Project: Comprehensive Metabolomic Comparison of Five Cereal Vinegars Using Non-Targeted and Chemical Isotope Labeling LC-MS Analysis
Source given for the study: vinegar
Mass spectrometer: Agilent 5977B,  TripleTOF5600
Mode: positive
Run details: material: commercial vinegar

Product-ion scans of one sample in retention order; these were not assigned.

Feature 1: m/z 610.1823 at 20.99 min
peak_mz = [73.0468,147.0685,221.0792,266.9954,281.0515,326.9564,355.0686,371.0979,400.9722,400.9980,415.0223]
ab = [5,5,23,32,29,8,100,18,6,11,11]

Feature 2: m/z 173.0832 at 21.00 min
peak_mz = [55.9369,62.9845,71.0637,71.9312,76.0208,90.9036,103.0363,131.9286,132.0057,158.0569,173.0855]
ab = [15,16,8,8,17,100,5,50,17,15,21]

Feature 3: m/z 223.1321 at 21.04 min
peak_mz = [73.0479,118.9996,133.0129,160.9531,162.9711,164.9840,175.9802,177.9662,178.9675,189.0271,190.9990,207.0313]
ab = [5,5,8,8,12,11,7,5,5,6,84,100]

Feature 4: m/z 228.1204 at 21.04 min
peak_mz = [55.9369,74.9540,84.9549,119.0499,128.0582,140.9829,165.0682,182.0960,213.0929]
ab = [28,5,15,34,18,25,14,11,100]

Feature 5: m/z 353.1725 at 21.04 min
peak_mz = [81.0713,91.0572,197.1310,335.2022]
ab = [16,9,26,100]

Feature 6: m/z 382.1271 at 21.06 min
peak_mz = [70.0708,110.0586,172.0839,215.0959,216.0898,216.1036,244.0974,354.1315,382.1291]
ab = [4,6,4,11,5,18,100,11,47]

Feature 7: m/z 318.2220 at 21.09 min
peak_mz = [79.0602,119.0890,125.0882,128.0628,187.0718,188.1098,211.1276,216.0980,216.1072,272.1611,272.2098]
ab = [5,6,11,17,14,14,59,15,30,100,25]

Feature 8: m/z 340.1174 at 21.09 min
peak_mz = [141.0659,154.0651,169.0627,181.0733,181.0941,181.1004,197.0693,199.0903,209.0673,294.1651]
ab = [16,37,11,100,4,4,11,7,35,11]

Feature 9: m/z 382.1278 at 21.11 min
peak_mz = [110.0530,174.0890,188.1120,214.0913,216.1109,244.0945,268.0935,314.1104]
ab = [7,4,8,5,11,100,9,6]

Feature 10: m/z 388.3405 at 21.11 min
peak_mz = [73.0474,73.0539,111.0479,115.0005,147.0678,178.9696,248.9849,250.9647,265.0075,266.9973,281.0522,307.2623,355.0713]
ab = [20,19,8,5,11,16,22,47,7,78,13,5,100]

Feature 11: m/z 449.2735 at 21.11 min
peak_mz = [136.0623,137.0431]
ab = [8,100]

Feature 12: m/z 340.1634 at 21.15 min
peak_mz = [127.0521,128.0508,154.0643,181.0764,199.0868,209.0688,294.1659,340.1662]
ab = [5,5,30,100,6,28,13,13]

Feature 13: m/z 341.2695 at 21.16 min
peak_mz = [56.9677,91.0561,152.0560,155.0712,165.0562,166.0813,168.0486,181.0713,182.0774,209.0742,210.0753,229.0278,247.0571]
ab = [23,45,37,8,26,35,26,36,100,39,39,10,32]

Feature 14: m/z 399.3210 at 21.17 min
peak_mz = [69.0713,72.0850,107.0870,252.2005,269.2278,335.1796,399.3230]
ab = [2,2,8,8,18,18,100]

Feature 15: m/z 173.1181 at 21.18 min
peak_mz = [55.9390,72.9355,76.0195,88.0179,90.9020,90.9784,103.0314]
ab = [11,15,13,7,100,21,11]

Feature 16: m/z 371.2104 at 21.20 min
peak_mz = [73.0483,129.0540,178.9632,209.0872,223.1015,248.9850,250.9664,265.0169,266.9987,281.0483,335.1860,353.1969,355.0683,371.2074]
ab = [20,6,8,5,9,17,37,8,77,14,49,20,25,100]

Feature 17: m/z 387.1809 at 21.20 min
peak_mz = [223.0473,225.0575,237.0667,241.0774,261.0774,267.0698,286.0675,287.0881,333.1554,349.1523,351.1647,367.1473,369.1757,387.1847]
ab = [15,14,25,18,16,19,17,45,26,25,100,16,41,32]

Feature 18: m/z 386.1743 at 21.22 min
peak_mz = [72.9381,126.9437,127.9932,129.9713,147.9609,198.0355,199.0158,224.0446,240.0817,267.0648,283.0522,284.0746,286.0741,286.0878]
ab = [30,31,22,26,19,22,22,50,24,100,41,57,31,23]

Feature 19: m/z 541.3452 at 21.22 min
peak_mz = [255.1657,344.2632,439.2891,439.3096,451.3004,457.2903,457.3143,487.3229,505.2032,505.3190,523.3118,523.3415,523.3607,541.3455]
ab = [8,12,20,36,52,32,52,55,11,9,12,12,16,100]

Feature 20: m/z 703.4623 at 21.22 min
peak_mz = [335.1891,371.1762,371.2109,703.4671]
ab = [6,7,100,38]

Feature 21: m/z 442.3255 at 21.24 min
peak_mz = [70.0669,84.0442,130.0984,135.0690,207.0966]
ab = [100,60,48,49,15]

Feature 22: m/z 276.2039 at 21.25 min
peak_mz = [55.9357,56.9408,74.9418,84.9601,130.0653,138.9825,148.9077,152.9652,160.8793,165.9150,167.0741,176.1179,193.9014,230.8861]
ab = [10,13,9,32,11,16,100,17,8,13,17,13,33,11]

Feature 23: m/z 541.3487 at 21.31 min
peak_mz = [147.0771,344.2599,439.2926,439.3136,451.3151,457.3036,469.3088,469.3232,487.3041,487.3224,505.3028,523.3168,523.3439]
ab = [17,13,37,11,7,100,41,7,19,43,48,37,8]

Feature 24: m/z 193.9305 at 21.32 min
peak_mz = [58.0673,77.0402,79.0526,89.0432,107.0418,107.0529,120.0860,134.8940,135.0454,180.8958]
ab = [10,23,9,6,9,28,5,17,100,17]

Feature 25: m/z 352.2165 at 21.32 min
peak_mz = [59.0509,84.9593,212.0786,282.1474,282.1700,352.2135]
ab = [1,3,17,16,12,100]

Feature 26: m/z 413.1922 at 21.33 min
peak_mz = [69.0702,189.0116,194.9287,211.0587,225.0875,237.0701,301.1365,301.1504,349.1578,349.1792,349.2020,367.1668,367.1813]
ab = [4,11,7,31,8,24,18,41,83,30,10,100,57]

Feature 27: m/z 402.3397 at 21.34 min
peak_mz = [72.0815,95.0911,105.0725,237.0886,331.2705,349.2864,367.2992,384.3174,385.3102,402.3401]
ab = [6,2,7,14,12,4,52,49,4,100]

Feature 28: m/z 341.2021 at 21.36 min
peak_mz = [91.0523,114.0522,152.0616,154.0669,157.0998,165.0655,182.0784,182.1185,210.0721,215.0321,226.0727,229.0285,247.0501,295.0894]
ab = [32,33,100,23,23,75,19,70,31,24,28,21,29,24]

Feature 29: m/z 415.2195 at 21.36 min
peak_mz = [151.0773,189.0556,302.1237,302.1452,327.0751,355.0971,355.2360,355.2580,369.1663,369.1836,377.2196,379.2699,397.2964,415.2163]
ab = [3,18,16,20,9,7,14,12,8,8,3,8,18,100]

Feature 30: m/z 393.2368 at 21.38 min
peak_mz = [86.0975,105.0653,132.0980,150.0288,151.0244,234.1512,262.1332,262.1515]
ab = [36,5,5,15,6,100,5,10]

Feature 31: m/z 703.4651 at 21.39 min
peak_mz = [335.1886,353.2021,371.2107,703.4666]
ab = [12,7,100,63]

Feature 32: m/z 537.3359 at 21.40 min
peak_mz = [147.0683,237.0809,281.0493,282.0555,326.9449,327.9601,353.1945,353.2167,371.2007,371.2222,375.2063,416.0313,504.1025,520.1344]
ab = [25,4,100,74,10,15,31,16,32,45,21,23,31,25]

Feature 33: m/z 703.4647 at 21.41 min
peak_mz = [335.1893,353.1948,371.2087,703.4635]
ab = [11,7,100,56]

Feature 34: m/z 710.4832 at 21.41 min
peak_mz = [339.2013,340.2177,355.2457,356.2355,356.2619,357.2218,359.2228,360.2183,377.2244,378.1861,378.2267,378.3230,690.4747,710.4920]
ab = [13,9,11,5,6,9,4,8,85,4,100,5,39,5]

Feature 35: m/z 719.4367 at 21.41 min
peak_mz = [286.0903,333.1509,349.1437,351.1618,369.1691,386.1724,387.1819,719.4333]
ab = [4,5,4,20,14,6,100,55]

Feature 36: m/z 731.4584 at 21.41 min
peak_mz = [355.2449,371.2285,377.2206,379.1951,381.1956,399.1389,399.2419,399.2543,711.4160,711.4653,731.4511]
ab = [36,9,35,39,35,7,9,4,4,93,100]

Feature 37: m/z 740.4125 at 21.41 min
peak_mz = [265.0407,297.2460,308.0651,355.2390,355.2593,408.1643,568.2712,568.3200,740.4222]
ab = [7,8,18,100,20,6,6,4,68]

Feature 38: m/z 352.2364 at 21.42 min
peak_mz = [67.0565,81.0720,95.0875,167.0380,181.0513,209.0821,223.1011,237.0810,279.2296,280.2388,306.1506,317.1794,335.1902,336.1969]
ab = [9,11,8,9,9,24,20,18,31,8,19,25,100,9]

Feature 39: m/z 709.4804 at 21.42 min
peak_mz = [321.2002,339.2098,355.2384,357.2189,377.2249,689.4839]
ab = [5,13,5,10,100,21]

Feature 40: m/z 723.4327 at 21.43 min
peak_mz = [371.1383,371.1623,389.1860,390.1815,391.1750,723.4329]
ab = [5,10,10,8,100,47]

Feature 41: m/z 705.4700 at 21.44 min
peak_mz = [223.0986,335.1837,336.1950,337.2088,355.2046,355.2450,371.2068,372.2131,373.2106,705.4597]
ab = [6,14,5,4,4,6,57,80,58,100]

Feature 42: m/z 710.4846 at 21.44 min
peak_mz = [321.2075,339.2082,340.2269,342.2029,356.2343,357.2196,358.2078,358.2279,377.2267,378.2300,690.4662,690.5012,710.4801]
ab = [7,15,6,5,7,7,5,10,85,100,23,12,31]

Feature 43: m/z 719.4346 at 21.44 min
peak_mz = [286.0842,287.0872,351.1637,369.1693,386.1758,387.1838,719.4327]
ab = [5,6,19,10,10,100,74]

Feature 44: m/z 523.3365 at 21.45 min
peak_mz = [150.0860,151.0747,255.1729,273.1805,342.2347,344.2539,371.2032,371.2220,439.2945,451.2916,469.3105,487.3146,505.3251,523.3324]
ab = [4,7,4,5,11,8,7,5,100,4,18,20,36,60]

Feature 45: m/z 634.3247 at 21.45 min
peak_mz = [355.2011,355.2218,355.2439,355.2596,356.2293,356.2501,371.2098,634.3197]
ab = [9,5,39,28,11,27,6,100]

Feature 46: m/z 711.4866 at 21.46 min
peak_mz = [279.2449,333.2695,355.2472,377.2117,378.2175,378.2352,379.1878,379.2095,379.2325,379.2499,379.2692,551.2071,691.4753,691.5215]
ab = [10,11,100,11,15,15,19,17,27,65,19,18,15,10]

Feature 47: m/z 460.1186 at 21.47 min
peak_mz = [191.1475,229.1573,244.1287,246.8994,256.1743,284.1479,286.0769,349.1060,361.2343,371.2121,373.1633,386.1835]
ab = [11,6,6,12,27,10,24,14,14,100,11,7]

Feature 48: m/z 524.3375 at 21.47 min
peak_mz = [150.0911,152.0756,342.2558,343.2531,345.2646,372.2100,439.2890,440.2979,452.3002,470.2982,488.3158,488.3390,506.3344,524.3418]
ab = [4,4,5,11,6,5,6,100,10,16,17,4,51,85]

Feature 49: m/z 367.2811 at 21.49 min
peak_mz = [91.0553,149.0290,195.0758,208.0302,223.0992,224.0706,245.1609,251.0806,251.0974,279.8657,349.1717,367.2812]
ab = [6,12,7,2,12,2,6,2,10,6,32,100]

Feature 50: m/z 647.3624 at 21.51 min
peak_mz = [355.2517,575.3336,603.3515,629.3596]
ab = [28,36,49,100]

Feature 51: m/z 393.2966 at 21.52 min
peak_mz = [71.0857,150.0257,165.0954,183.1226,393.2987]
ab = [2,11,11,6,100]

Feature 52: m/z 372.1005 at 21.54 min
peak_mz = [73.0473,147.0655,206.9922,207.0349,222.9385,248.9950,249.9940,250.9627,251.9664,266.9943,267.9934,268.0118,282.0369,356.0625]
ab = [65,17,23,16,48,18,20,81,90,78,100,41,25,86]

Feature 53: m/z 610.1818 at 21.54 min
peak_mz = [73.0501,147.0632,221.0695,221.0849,267.0005,281.0502,355.0688,371.0971,384.9546,400.9768,400.9927,610.1748]
ab = [5,9,5,11,26,32,100,4,7,12,22,24]

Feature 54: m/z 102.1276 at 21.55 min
peak_mz = [53.0044,58.0661,60.9873,74.0963,102.1243]
ab = [4,100,20,5,52]

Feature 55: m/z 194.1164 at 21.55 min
peak_mz = [51.0304,58.0665,77.0410,79.0554,107.0494,135.0439,148.9091,152.9008,166.0861,194.1162]
ab = [6,20,37,12,100,84,6,10,6,69]

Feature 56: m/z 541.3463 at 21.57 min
peak_mz = [180.1006,245.1902,439.2749,439.3101,451.2752,451.2928,451.3156,457.2883,457.3104,469.2856,469.3122,487.3163,505.3231,523.3317]
ab = [19,11,19,45,18,18,10,36,100,15,26,77,13,77]

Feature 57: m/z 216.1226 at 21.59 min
peak_mz = [70.0686,71.0502,72.9412,84.0825,92.9023,126.0850,126.0935,128.0652,198.1086,216.1256]
ab = [32,10,5,23,16,6,18,6,100,52]

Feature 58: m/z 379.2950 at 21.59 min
peak_mz = [67.0535,72.0813,93.0654,140.1074,147.0800,227.1789,245.1892,255.1773,263.1975,344.2595,361.2740,361.2941,362.2721,379.2914]
ab = [4,14,4,4,7,4,6,5,5,16,9,6,19,100]

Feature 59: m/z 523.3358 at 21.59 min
peak_mz = [150.0883,180.0964,344.2441,371.2114,439.2922,451.2836,469.3006,487.3194,505.2760,505.3269,505.3471,523.3345]
ab = [5,8,8,4,100,14,11,10,4,18,4,58]

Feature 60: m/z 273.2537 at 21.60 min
peak_mz = [67.0606,77.0423,81.0716,83.0489,95.0872,109.1029,131.0828,133.1006,175.1464,193.1585,211.1710]
ab = [35,9,53,10,47,45,19,6,100,94,31]

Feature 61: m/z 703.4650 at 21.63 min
peak_mz = [335.1853,353.2101,371.2079,703.4611]
ab = [16,8,100,92]

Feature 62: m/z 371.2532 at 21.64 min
peak_mz = [73.0485,133.0121,207.0303,209.0921,222.9337,223.1035,248.9908,250.9667,265.0246,266.9982,281.0491,335.1878,353.1993,355.0707]
ab = [33,8,8,9,11,10,23,45,12,100,21,40,13,38]

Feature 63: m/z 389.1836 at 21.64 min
peak_mz = [73.0488,134.1013,170.9876,191.1024,207.0358,251.9776,256.1771,266.9899,267.0122,268.0002,282.0608,356.0596,356.0716,371.1944]
ab = [51,17,33,20,21,17,55,26,29,100,24,75,27,21]

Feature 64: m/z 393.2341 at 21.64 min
peak_mz = [72.0862,86.0992,149.0229,151.0315,200.1686,228.1498,228.1658,311.1633,393.2331]
ab = [1,8,18,22,3,4,6,5,100]

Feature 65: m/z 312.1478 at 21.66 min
peak_mz = [91.0578,182.0801,264.1160,264.1327,266.1323,266.1485,294.2097]
ab = [7,5,17,34,40,100,18]

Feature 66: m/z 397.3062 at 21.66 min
peak_mz = [71.0671,72.0826,339.2126,359.2161,361.2756,377.2180,379.2490,379.2861,379.3150,397.3069]
ab = [8,12,35,36,100,37,19,56,19,76]

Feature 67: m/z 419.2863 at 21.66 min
peak_mz = [149.0224,286.1540,337.1862,337.2101,371.2038,373.2131]
ab = [100,5,16,22,11,46]

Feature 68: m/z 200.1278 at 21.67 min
peak_mz = [55.9380,56.9474,70.0672,71.9280,72.9407,84.0804,112.9536,122.9500,126.0888,154.0916]
ab = [57,19,5,38,100,23,13,42,39,24]

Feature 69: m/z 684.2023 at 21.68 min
peak_mz = [73.0493,147.0753,207.0319,207.0527,221.0834,223.0613,281.0477,324.9877,341.0221,355.0461,355.0665,400.9817,429.0884,684.2018]
ab = [13,9,10,14,28,4,24,9,88,14,47,5,72,100]

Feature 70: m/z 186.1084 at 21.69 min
peak_mz = [55.9624,56.9442,56.9685,57.9398,71.9504,72.9377,77.0417,79.0547,82.9815,84.9584,93.0646,105.0683,153.0142,167.0696]
ab = [10,17,100,7,27,8,12,20,12,71,17,5,22,41]

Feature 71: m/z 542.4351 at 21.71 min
peak_mz = [228.1902,279.2243,335.1897,389.1155,440.3138,455.1697,458.2896,458.3445,488.3038,488.3304,506.3430,507.3152,524.3230,524.3521]
ab = [36,23,18,19,20,37,100,19,13,39,22,13,22,18]

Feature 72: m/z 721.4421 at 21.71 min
peak_mz = [170.9949,199.0375,229.0374,315.2366,353.1593,355.2549,369.1414,369.1627,387.1914,388.1793,389.1454,389.1714,389.1926,721.4526]
ab = [6,6,7,8,8,17,13,20,28,27,36,21,100,47]

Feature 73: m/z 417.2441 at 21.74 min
peak_mz = [209.0719,223.0967,335.1675,335.1908,353.1929,371.2086]
ab = [6,5,12,34,7,100]

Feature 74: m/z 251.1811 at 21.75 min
peak_mz = [55.0596,57.0388,67.0560,79.0577,251.1803]
ab = [14,6,3,11,100]

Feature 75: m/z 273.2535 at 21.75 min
peak_mz = [55.0591,67.0592,77.0392,81.0674,95.0849,97.0692,109.1001,123.0799,133.0925,149.0976,175.1467,193.1589,211.1704,228.2042]
ab = [16,16,12,30,89,14,15,42,16,12,82,63,100,22]

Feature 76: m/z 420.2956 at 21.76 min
peak_mz = [93.0652,95.0470,149.0235,149.1295,151.1050,155.1058,156.8929,161.1309,175.1481,265.0533,277.2376,295.2335]
ab = [14,5,12,18,24,79,12,18,13,24,16,100]

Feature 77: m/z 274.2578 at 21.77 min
peak_mz = [122.9993,158.0930,171.0328,172.0732,176.1441,201.0450,212.1700,228.1306,256.0972]
ab = [5,30,10,26,10,100,11,7,16]

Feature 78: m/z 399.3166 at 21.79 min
peak_mz = [95.0829,217.0824,346.2675,364.2813]
ab = [22,33,42,100]

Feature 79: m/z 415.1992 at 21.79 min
peak_mz = [181.0581,251.0958,351.2024,369.1686,369.1937]
ab = [7,27,25,10,100]

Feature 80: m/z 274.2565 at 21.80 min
peak_mz = [110.1018,128.0612,171.0361,173.0455,176.1459,201.0454,219.0611,229.2041]
ab = [5,5,19,30,6,100,5,10]

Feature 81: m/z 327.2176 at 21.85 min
peak_mz = [67.0531,77.0399,80.9759,81.0661,98.9859,109.0684,109.1023,152.0656,153.0677,155.1038,168.0569,215.0230,227.0895,233.0273]
ab = [6,38,13,6,100,8,8,38,7,18,19,58,11,11]

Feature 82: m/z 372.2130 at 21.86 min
peak_mz = [73.0497,74.0489,223.9413,249.9946,250.9624,251.9696,266.9982,268.0014,282.0589,336.1859,336.2067,356.0635,356.0827,372.2128]
ab = [18,15,26,11,16,30,33,100,27,20,12,46,11,24]

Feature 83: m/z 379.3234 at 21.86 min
peak_mz = [95.0911,192.1055,236.8832]
ab = [100,26,86]

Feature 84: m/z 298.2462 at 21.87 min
peak_mz = [55.0601,67.0532,73.0486,81.0716,94.0734,109.1043,132.0890,179.9932,205.0128,207.0385,249.9840,266.0114,282.0363,282.0573]
ab = [18,21,15,34,17,16,16,14,24,20,100,53,17,46]

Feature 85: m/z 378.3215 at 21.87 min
peak_mz = [67.0566,79.0553,232.0995,279.2409,297.2407,360.2610,360.2797]
ab = [9,5,17,100,29,32,32]

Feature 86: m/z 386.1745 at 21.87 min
peak_mz = [84.9775,110.9535,182.0367,200.0505,227.0362,228.0415,239.0456,257.0448,257.0631,270.0504,333.2172,341.0876,368.1697,386.1769]
ab = [16,14,24,19,100,86,41,11,28,80,24,25,34,70]

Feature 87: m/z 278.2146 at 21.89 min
peak_mz = [132.9032,203.1479,219.1739,261.1829]
ab = [12,15,100,25]

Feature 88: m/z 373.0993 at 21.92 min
peak_mz = [73.0469,209.0342,224.9330,250.9882,251.9716,252.9626,267.0000,267.0302,268.0020,268.9961,283.0420,283.0537,357.0590,357.0817]
ab = [21,9,12,20,13,48,54,10,34,100,10,14,33,8]

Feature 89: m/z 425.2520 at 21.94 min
peak_mz = [102.9473,138.9814,153.0017,198.0232,209.0189,227.0345,240.0505,244.0405,257.0484,266.0597,317.2014,335.2009,335.2181,366.1579]
ab = [11,10,7,15,16,49,8,51,26,27,20,30,100,21]

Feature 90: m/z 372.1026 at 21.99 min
peak_mz = [73.0478,74.0483,101.0594,208.0360,248.9911,249.9968,251.9677,265.0289,266.0122,266.9980,268.0010,282.0461,356.0636,356.0865]
ab = [53,10,10,9,13,10,36,9,14,32,100,14,27,11]

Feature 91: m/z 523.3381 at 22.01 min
peak_mz = [67.0571,149.0879,185.1021,273.1787,439.2902,439.3058,469.2898,469.3143,487.3061,487.3339,505.3171,505.3443,523.3315]
ab = [4,6,5,17,100,18,7,15,11,22,38,8,21]
